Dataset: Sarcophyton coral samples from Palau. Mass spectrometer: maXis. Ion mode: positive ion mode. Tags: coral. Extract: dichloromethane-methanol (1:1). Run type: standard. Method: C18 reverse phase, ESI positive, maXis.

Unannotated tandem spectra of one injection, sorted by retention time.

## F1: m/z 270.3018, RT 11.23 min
strong (>30%): 270.3015 186.2008
medium (5-30%): 226.2357
weak (<5%): 254.2286 227.2371 204.0405 187.2029 156.1517 138.8152 132.9579 129.0406 97.0683

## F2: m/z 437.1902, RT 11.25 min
strong (>30%): 437.1899
medium (5-30%): 435.2598 435.2292 435.1956 371.1710 303.1089 267.1060 235.1142 193.0632 163.0522 123.0140
weak (<5%): 377.1915 377.1517 251.1130 237.0910 209.0603 195.0783 179.0868

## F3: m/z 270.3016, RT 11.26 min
strong (>30%): 270.3021 186.2016
medium (5-30%): 227.2394 226.2368 204.0412
weak (<5%): 254.2294 230.1193 187.2037 184.1824 156.1492

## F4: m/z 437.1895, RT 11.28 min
strong (>30%): 437.1877
medium (5-30%): 435.2659 435.2260 435.1932 377.1827 303.1046 267.1038 237.0921 235.1144 177.0677 163.0486 123.0124
weak (<5%): 369.1931 325.1510 223.0767 207.0809 184.8664 97.0341

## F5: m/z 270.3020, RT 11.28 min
strong (>30%): 270.3016 186.2007
medium (5-30%): 230.1214 226.2360 204.0397 102.0975
weak (<5%): 268.2491 227.2401 187.1992 185.1908 184.1849 132.9651 83.0526

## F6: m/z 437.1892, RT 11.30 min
strong (>30%): 437.1891
medium (5-30%): 435.2302 435.2058 377.1837 277.1330 237.0941 209.0577 123.0120
weak (<5%): 375.1754 367.1733 363.1733 303.1095 267.1074 253.0885 233.0989 204.0371 195.0827 184.8665

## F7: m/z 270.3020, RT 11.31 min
strong (>30%): 270.3018
medium (5-30%): 226.2345 186.2020 85.0668
weak (<5%): 268.2523 254.2316 251.0103 228.2176 204.0411 187.2043 184.9614 134.9967 123.0129 104.1058 69.0327

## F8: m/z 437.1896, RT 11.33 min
strong (>30%): 437.1880
medium (5-30%): 435.1841 381.1760 351.1705 323.1353 301.0879 267.1045 221.0623 209.0591 205.0677 204.0412 195.0784
weak (<5%): 434.2175 379.1765 293.1213 249.0988 163.0527 123.0135

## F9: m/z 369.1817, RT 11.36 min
strong (>30%): 367.2021 367.1665 309.1538 309.1176 253.1299 238.1007 237.0920 224.0812 223.0781 221.0953 221.0609 209.0594 197.0567 195.0788 181.0647 161.0002 137.0329 123.0134

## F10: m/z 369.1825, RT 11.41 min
strong (>30%): 369.1794 367.1635 311.1712 237.0924 181.0606 137.0324 123.0157
medium (5-30%): 367.1329 309.1176 299.0388 251.0752 245.0600 235.0791 231.0427 209.0579 165.0272 162.9741 121.0335

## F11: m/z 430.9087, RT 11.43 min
strong (>30%): 226.9352 158.9405 90.9440
medium (5-30%): 429.3089 429.2327 429.2036 428.3000 363.1717 311.2861 297.1162 295.0999 265.1328 237.0917 227.9365 177.0680 160.9969 132.9592 121.0332

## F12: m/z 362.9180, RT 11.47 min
strong (>30%): 361.2263 361.1422 226.9356 158.9412 90.9439
medium (5-30%): 361.2608 361.1901 360.2319 319.1400 307.1410 305.1556 305.1246 303.1387 297.1160 295.1049 227.0076 209.0604 193.0639

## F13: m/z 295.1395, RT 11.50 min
strong (>30%): 90.9439
medium (5-30%): 295.1365 293.1222 265.0901 255.2779 254.2674 252.2510 238.0968 237.0903 226.9361 221.1017 207.0878 179.0854 179.0449 160.9913 158.9402 107.0304

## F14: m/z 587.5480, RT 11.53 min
strong (>30%): 587.5474
medium (5-30%): 585.5312
weak (<5%): 585.4712 584.5898 584.5233 521.3010 519.2454 451.0009 315.1779 235.1202 226.9330 209.0621 204.0444 193.0647 181.0603 158.9396 123.0141 90.9449

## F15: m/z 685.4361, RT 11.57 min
strong (>30%): 685.4369
medium (5-30%): 683.6318
weak (<5%): 683.3524 479.1887 437.1938 411.1876 311.1342 277.0874 269.0902 237.0949 226.9305 197.0614 189.0289 181.0609 158.9405 137.0328 132.9604 123.0122

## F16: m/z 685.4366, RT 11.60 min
strong (>30%): 685.4376
medium (5-30%): 683.6354
weak (<5%): 683.3411 682.5814 437.1910 343.2126 327.1307 326.1491 295.1403 267.1052 255.1099 237.0985 226.9317 219.0790 181.0612 179.0425 175.0126 158.9398

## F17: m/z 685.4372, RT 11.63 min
strong (>30%): 685.4349
medium (5-30%): 683.6288
weak (<5%): 683.4856 683.3181 615.5641 485.2617 343.2183 309.1611 267.1064 238.0952 237.0938 235.1138 226.9340 209.0565 181.0610 179.0820 177.0659 158.9422

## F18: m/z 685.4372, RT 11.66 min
strong (>30%): 685.4384
weak (<5%): 683.6335 683.5422 683.3480 423.1939 383.2078 371.1594 359.2030 350.1956 343.2129 295.1373 281.1239 267.1058 219.0809 205.0624 204.0379 181.0632 175.0107

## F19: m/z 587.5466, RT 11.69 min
strong (>30%): 587.5464
medium (5-30%): 585.5313
weak (<5%): 519.2505 436.2422 352.2103 321.1208 315.1883 309.1583 273.0883 267.1057 261.0522 237.0948 226.9334 209.0567 205.0428 195.0822 181.0639 123.0157

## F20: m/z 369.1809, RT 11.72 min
strong (>30%): 367.2027 367.1657 311.1357 309.1574 298.9828 237.0947 231.0440 223.0776 209.0598 191.0498 183.0413 179.0862 177.0635 153.0668 123.0121
medium (5-30%): 279.1096 179.0442 95.0195

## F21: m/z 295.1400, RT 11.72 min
strong (>30%): 254.2706 179.0447 158.9403 90.9433
medium (5-30%): 295.1391 293.1598 293.1284 275.1502 275.1122 255.2757 237.0935 235.1114 235.0778 226.9362 223.0713 195.0751 123.0524 102.9810

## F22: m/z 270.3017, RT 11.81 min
strong (>30%): 270.3017 186.2012
medium (5-30%): 226.2385 184.1842
weak (<5%): 254.2294 227.2418 204.0403 159.0117 158.1669 132.9632 123.0153 102.0975 100.0796 86.0616 85.0678

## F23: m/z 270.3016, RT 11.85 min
strong (>30%): 270.3013 186.2011
medium (5-30%): 230.1222 226.2366 204.0395 187.2033
weak (<5%): 268.2566 227.2394 203.0113 137.0325 132.9598 97.0670 85.0682

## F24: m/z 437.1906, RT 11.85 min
strong (>30%): 437.1889
medium (5-30%): 435.2301 303.1061 237.0920 223.0790 221.0973 217.0267 209.0576 181.0627
weak (<5%): 379.1511 377.2132 371.2159 321.1202 279.1429 277.1244 205.0645 195.0454 177.0675

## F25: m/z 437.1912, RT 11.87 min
strong (>30%): 437.1893
medium (5-30%): 435.2267 435.1817 300.9900 295.1296 209.0593 207.0832 123.0118
weak (<5%): 371.1799 303.1041 301.1612 293.1211 279.1053 267.1025 197.0542 181.0626 179.0457 163.0504

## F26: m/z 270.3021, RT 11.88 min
strong (>30%): 270.3027 186.2006
medium (5-30%): 226.2358 204.0431
weak (<5%): 268.2497 268.1498 227.2374 187.2043 128.1169 97.0687

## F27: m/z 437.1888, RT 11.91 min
strong (>30%): 437.1889
medium (5-30%): 435.2227 251.1113 249.0965 181.0642 177.0649 163.0502 162.9759
weak (<5%): 434.2896 349.1540 303.1108 253.1227 223.0777 209.0597 195.0485 193.0625 163.0103 158.9386

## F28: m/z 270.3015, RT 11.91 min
strong (>30%): 270.3011 186.2007
medium (5-30%): 268.2492 254.2328 227.2380 226.2349
weak (<5%): 230.1245 227.1538 204.0429 187.2039 148.0622 136.0199 69.0329

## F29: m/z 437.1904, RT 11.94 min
strong (>30%): 437.1883
medium (5-30%): 435.1955 377.1826 307.1440 267.1043 233.0193 209.0607 177.0672 132.9588
weak (<5%): 435.2915 391.1958 323.1407 303.1010 299.1047 237.0924 221.0989 207.0794 193.0639

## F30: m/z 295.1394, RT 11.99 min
strong (>30%): 237.0956 90.9433
medium (5-30%): 293.1252 254.2692 227.0120 223.0728 207.0797 195.0808 181.0634 179.0472 158.9411
weak (<5%): 255.2757 236.1095 205.0630 177.0618 159.9417

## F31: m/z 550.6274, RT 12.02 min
strong (>30%): 550.6270
weak (<5%): 547.3762 547.2866 345.2342 298.3362 281.0924 277.1257 277.0984 267.1062 265.0933 237.0889 209.0609 204.0425 177.0672 165.0657 158.9392 137.0329 123.0144

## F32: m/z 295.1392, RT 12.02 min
strong (>30%): 254.2687 158.9401 90.9437
medium (5-30%): 295.1405 293.1248 255.2660 237.0931 235.0813 195.0779 181.0626 179.0485 172.0601 160.9944 158.1648 124.0175 111.0903 97.0679
weak (<5%): 293.0418

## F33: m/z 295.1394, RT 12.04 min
strong (>30%): 254.2693 158.9397 90.9439
medium (5-30%): 295.1367 293.1323 237.0938 235.0776 226.9330 221.0962 215.9920 195.0781 179.0462 172.0616 123.0091 97.0626
weak (<5%): 123.0849

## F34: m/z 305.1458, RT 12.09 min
strong (>30%): 305.1445
medium (5-30%): 303.1325 249.0969 91.0200
weak (<5%): 247.0813 235.0490 217.0257 170.0078

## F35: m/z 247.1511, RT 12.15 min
strong (>30%): 124.0588
medium (5-30%): 165.0900 148.0627 107.0292 83.0266
weak (<5%): 206.1218 184.8671 174.0456 136.0594 122.0447

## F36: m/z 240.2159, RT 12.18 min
strong (>30%): 198.2021
medium (5-30%): 240.2168 199.2054 114.1014 112.0845 83.0526
weak (<5%): 238.2026 200.0983 197.1889 181.1357 156.1517 140.1184 123.0906 121.0708 109.0705 98.0648 97.0666 84.0487

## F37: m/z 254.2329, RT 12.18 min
strong (>30%): 212.2188
medium (5-30%): 254.2345 213.2224 210.2029 194.1779 156.1514 128.1156 123.0880 100.0804 95.0523 83.0518 81.0359 69.0343
weak (<5%): 212.1861 184.8665 137.1090 109.0729 86.0633

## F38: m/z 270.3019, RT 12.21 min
strong (>30%): 270.3018 186.2014
medium (5-30%): 226.2361 187.2045
weak (<5%): 268.2502 231.1125 230.1232 227.2389 213.0972 186.0792 184.1861 158.1664 148.0640 142.1318 114.0988 102.0980 86.0624 83.0518

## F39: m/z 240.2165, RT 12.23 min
strong (>30%): 198.2023
medium (5-30%): 240.2145 199.2047 83.0510
weak (<5%): 196.1883 186.0847 179.1588 142.1339 126.1056 123.0908 112.0816 111.0848 109.0715 100.0823 97.0681 95.0547 86.0606 69.0329

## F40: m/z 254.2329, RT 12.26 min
strong (>30%): 212.2188
medium (5-30%): 254.2330 213.2222 210.2004 115.9361 83.0498
weak (<5%): 228.8804 215.8698 214.2271 210.8634 192.8526 187.0765 172.0632 156.1467 100.0821 81.0374 74.9001 69.0322

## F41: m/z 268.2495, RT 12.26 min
strong (>30%): 226.2354 186.2009
medium (5-30%): 268.2514 227.2390 224.2202 220.8886 184.8634 184.1868 156.8658 83.0506 69.0298
weak (<5%): 193.8421 189.0938 178.0575 172.0690 158.1655 121.0728 97.0691

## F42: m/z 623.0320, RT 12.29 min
strong (>30%): 623.0322 540.0047
medium (5-30%): 558.0137 541.0079 477.9841 475.9893 455.9846 415.9653 413.9708 393.9636 331.9439 289.9309
weak (<5%): 351.9494

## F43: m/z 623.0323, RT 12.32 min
strong (>30%): 623.0314 540.0042 477.9849
medium (5-30%): 558.0155 541.0063 475.9901 455.9812 415.9659 413.9708 393.9630 351.9507 331.9443
weak (<5%): 478.9843 457.9774 353.9471

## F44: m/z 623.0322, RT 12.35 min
strong (>30%): 623.0319 540.0043 477.9857
medium (5-30%): 558.0146 541.0054 475.9895 455.9832 415.9659 413.9707 393.9642 351.9517 331.9446
weak (<5%): 457.9799 290.9159 289.9295

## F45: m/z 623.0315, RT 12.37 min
strong (>30%): 623.0325 540.0045 477.9859
medium (5-30%): 558.0149 541.0080 475.9898 457.9801 455.9824 415.9660 413.9718 393.9640 351.9498 331.9442 289.9312
weak (<5%): 395.9589
